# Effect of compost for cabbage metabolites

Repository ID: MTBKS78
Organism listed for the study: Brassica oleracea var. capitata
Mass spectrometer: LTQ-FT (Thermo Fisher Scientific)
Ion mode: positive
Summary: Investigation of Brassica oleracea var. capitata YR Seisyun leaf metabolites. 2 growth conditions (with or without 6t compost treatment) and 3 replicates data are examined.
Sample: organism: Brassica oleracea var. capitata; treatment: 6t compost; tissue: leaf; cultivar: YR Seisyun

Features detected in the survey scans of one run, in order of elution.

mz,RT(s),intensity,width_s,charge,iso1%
1080.222,131,7.7e3,15,-,-
1217.521,131,7.2e3,14,-,-
829.392,132,7.4e3,11,-,-
304.642,134,4.5e4,7,-,-
154.001,134,1.0e4,7,-,-
154.001,137,1.8e4,8,-,-
405.461,137,1.7e4,6,-,-
376.034,142,1.2e4,9,-,-
378.042,145,7.6e3,12,-,-
380.032,146,2.2e4,20,-,-
405.461,146,1.1e4,11,-,-
203.096,146,8.6e3,19,-,-
311.988,152,2.0e4,15,-,-
153.998,152,1.1e4,20,-,-
380.033,155,3.6e4,6,-,-
641.272,155,3.5e4,8,-,-
405.210,155,2.8e4,9,2,33
304.637,155,2.8e4,6,-,-
834.410,155,2.6e4,11,2,77
607.266,155,2.5e4,44,1,46
304.647,155,2.3e4,8,-,-
304.645,155,1.9e4,8,2,19
309.986,155,1.5e4,9,-,-
305.143,155,1.2e4,11,-,-
579.271,155,1.2e4,18,-,-
154.999,155,1.2e4,9,-,-
550.853,155,1.1e4,13,-,-
405.471,155,8.3e3,8,-,-
117.590,155,8.2e3,12,-,-
306.981,155,7.3e3,18,-,-
1114.555,157,3.4e4,8,2,118
405.196,157,2.9e4,9,2,33
405.447,157,2.9e4,9,-,-
304.634,157,2.8e4,14,-,-
1219.565,157,2.7e4,9,1,25
405.460,157,2.6e4,5,-,-
154.001,157,2.5e4,10,-,-
405.201,157,2.3e4,9,-,-
1080.556,157,2.2e4,8,-,-
570.326,157,2.1e4,8,-,-
